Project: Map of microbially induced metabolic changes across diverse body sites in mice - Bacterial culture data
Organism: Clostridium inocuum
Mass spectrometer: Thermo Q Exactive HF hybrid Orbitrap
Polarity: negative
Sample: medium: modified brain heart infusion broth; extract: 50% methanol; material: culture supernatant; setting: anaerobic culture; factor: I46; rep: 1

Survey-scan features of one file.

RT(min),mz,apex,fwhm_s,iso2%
6.68,211.873,1.8e4,7,-
6.68,564.582,1.8e4,10,-
6.68,414.667,1.8e4,9,-
6.68,497.675,1.6e4,2,-
6.68,439.716,1.6e4,3,-
6.68,596.530,1.5e4,3,-
6.68,499.672,1.3e4,5,-
6.68,490.596,1.2e4,4,-
6.68,588.542,1.1e4,4,-
6.68,622.541,1.0e4,4,-
6.68,654.489,1.0e4,6,-
6.68,216.035,1.0e4,4,-
6.69,80.974,9.5e4,4,-
6.69,460.646,8.5e4,9,-
6.69,442.675,7.8e4,10,-
6.69,388.710,7.2e4,10,-
6.69,346.726,6.9e4,10,-
6.69,518.604,6.9e4,9,-
6.69,302.744,6.8e4,8,-
6.69,170.854,6.1e4,8,-
6.69,382.719,5.9e4,10,-
6.69,360.703,5.8e4,7,-
6.69,380.030,5.7e4,12,-
6.69,476.619,4.9e4,7,-
6.69,203.798,4.1e4,6,-
6.69,166.834,4.0e4,4,-
6.69,478.617,3.7e4,7,-
6.69,356.709,3.6e4,8,-
6.69,592.536,3.5e4,7,-
6.69,456.652,3.2e4,9,-
6.69,532.581,2.8e4,7,-
6.69,304.741,2.7e4,6,-
6.69,119.946,2.4e4,14,-
6.69,495.947,2.4e4,10,-
6.69,218.799,2.2e4,5,-
6.69,164.796,2.2e4,9,-
6.69,290.765,2.0e4,6,-
6.69,184.831,1.9e4,4,-
6.69,244.786,1.5e4,4,-
6.69,492.593,1.4e4,4,-
6.69,552.549,1.3e4,2,-
6.69,263.844,1.3e4,2,-
6.69,524.595,1.3e4,7,-
6.69,316.721,1.2e4,5,-
6.69,338.710,1.2e4,7,-
6.69,178.858,1.1e4,7,-
6.69,160.858,1.0e4,7,-
6.69,490.722,9.9e3,3,-
6.69,608.510,9.8e3,9,-
6.69,382.027,9.8e3,4,-
6.70,214.835,7.7e4,10,-
6.70,358.706,6.4e4,9,-
6.70,462.643,6.2e4,10,-
6.70,576.562,5.4e4,10,-
6.70,500.633,5.2e4,10,-
6.70,504.627,4.7e4,11,-
6.70,578.560,4.7e4,10,-
6.70,274.791,4.4e4,9,-
6.70,221.902,3.9e4,11,-
6.70,536.575,3.6e4,7,-
6.70,522.598,3.5e4,8,-
6.70,594.533,3.3e4,7,-
6.70,464.640,3.0e4,7,-
6.70,558.591,3.0e4,10,-
6.70,220.797,2.7e4,6,-
6.70,493.950,2.3e4,11,-
6.70,472.625,2.2e4,8,-
6.70,406.681,2.0e4,10,-
6.70,634.521,1.8e4,10,-
6.70,286.139,1.8e4,12,-
6.70,164.875,1.7e4,5,-
6.70,159.844,1.7e4,7,-
6.70,205.886,1.6e4,4,-
6.70,120.928,1.5e4,14,-
6.70,497.943,1.5e4,12,-
6.70,223.899,1.5e4,10,-
6.70,650.495,1.4e4,6,-
6.70,437.719,1.4e4,2,-
6.70,494.716,1.4e4,2,-
6.70,511.920,1.4e4,7,-
6.70,530.584,1.4e4,4,-
6.70,368.734,1.0e4,6,-
6.70,692.479,1.0e4,5,-
6.70,610.507,1.0e4,7,-
6.70,174.860,9.8e3,8,-
6.71,230.809,3.0e4,7,-
6.71,197.859,2.5e4,3,-
6.71,506.624,2.4e4,10,-
6.71,448.666,2.3e4,9,-
6.71,553.905,1.4e4,10,-
6.72,378.033,8.7e4,12,-
6.72,520.601,4.8e4,10,-
6.72,136.861,4.7e4,5,-
6.72,127.870,4.5e4,8,-
6.72,440.678,3.8e4,10,-
6.72,560.588,3.5e4,10,-
6.72,574.565,3.4e4,10,-
6.72,240.792,2.4e4,7,-
6.72,164.874,2.4e4,8,-
6.72,200.047,2.3e4,4,-
6.72,498.636,1.9e4,10,-
6.72,408.722,1.9e4,9,-
6.72,480.614,1.7e4,6,-
6.72,348.723,1.6e4,9,-
6.72,451.965,1.5e4,9,-
6.72,569.879,1.5e4,4,-
6.72,164.796,1.4e4,5,-
6.72,197.756,1.4e4,4,-
6.72,252.776,1.3e4,5,-
6.72,96.939,1.2e4,4,-
6.72,213.870,1.1e4,4,-
6.73,516.607,5.4e4,9,-
6.73,156.877,4.3e4,10,-
6.73,562.585,3.1e4,10,-
6.73,182.834,2.2e4,7,-
6.73,321.074,2.2e4,11,-
6.73,468.677,2.1e4,9,-
6.73,92.920,1.7e4,10,-
6.73,439.985,1.3e4,12,-
6.73,396.004,1.0e4,5,-
6.73,434.635,9.6e3,7,-
6.74,92.944,9.9e4,3,-
6.74,222.029,7.5e4,6,33
6.74,82.972,5.3e4,8,-
6.74,112.897,4.2e4,8,-
6.74,299.972,2.5e4,5,-
6.74,326.909,1.6e4,4,-
6.74,324.912,1.4e4,4,-
6.74,694.476,1.1e4,10,-
6.74,453.962,1.1e4,7,-
6.74,168.858,1.1e4,7,-
6.74,356.755,1.0e4,12,-
6.75,502.630,6.7e4,10,-
6.75,291.940,4.8e4,6,-
6.75,437.988,4.2e4,11,-
6.75,452.704,2.5e4,12,-
6.75,580.557,2.5e4,10,-
6.75,215.867,2.5e4,9,-
6.75,290.016,2.4e4,5,-
6.75,356.181,2.0e4,8,-
6.75,248.032,1.7e4,5,-
6.75,499.202,1.6e4,4,-
6.75,538.572,1.3e4,9,-
6.75,472.671,1.2e4,8,-
6.75,394.006,1.2e4,10,-
6.75,638.515,1.2e4,10,-
6.75,96.939,1.2e4,9,-
6.75,222.100,1.0e4,4,-
6.75,94.919,1.0e4,8,-
6.75,379.036,1.0e4,6,-
6.76,289.943,6.0e4,6,-
6.76,300.045,3.9e4,7,-
6.76,410.719,2.8e4,14,-
6.76,147.044,2.1e4,6,-
6.76,180.859,1.5e4,7,-
6.76,165.018,1.4e4,4,-
6.76,358.003,1.3e4,10,-
6.76,96.904,1.1e4,4,-
6.76,162.825,1.1e4,2,-
6.76,301.969,1.1e4,3,-
6.76,160.828,1.0e4,3,-
6.76,528.633,9.7e3,7,-
6.76,94.920,9.7e3,6,-
6.77,112.962,3.1e4,10,-
6.77,185.844,2.8e4,4,-
6.77,282.822,2.2e4,14,-
6.77,217.864,1.6e4,8,-
6.77,100.933,1.1e4,15,-
6.77,370.731,1.0e4,5,-
6.78,183.847,5.4e4,5,-
6.78,102.976,2.3e4,10,-
6.78,176.888,1.3e4,16,-
6.78,525.246,1.2e4,4,-
6.78,512.659,1.1e4,6,-
6.78,92.935,1.1e4,4,-
6.78,302.149,1.0e4,4,-
6.79,279.108,9.5e4,4,-
6.79,394.745,3.3e4,10,-
6.79,354.758,3.1e4,12,-
6.79,84.009,2.9e4,15,-
6.79,204.042,2.2e4,6,-
6.79,414.713,1.2e4,7,-
6.79,398.739,1.1e4,8,-
6.80,336.787,9.7e4,13,-
6.80,334.790,5.6e4,12,-
6.80,338.784,5.3e4,14,-
6.80,352.761,4.6e4,13,-
6.80,296.799,3.6e4,14,-
6.80,237.100,3.0e4,4,-
6.80,396.742,2.9e4,7,-
6.80,470.674,2.5e4,8,-
6.80,340.781,2.0e4,12,-
6.80,489.269,1.6e4,8,-
6.80,105.957,1.5e4,15,-
6.80,466.680,1.2e4,7,-
6.80,526.636,1.2e4,7,-
6.80,94.932,9.9e3,4,-
6.81,92.911,8.7e4,9,-
6.81,222.867,6.9e4,14,-
6.81,94.907,5.0e4,4,-
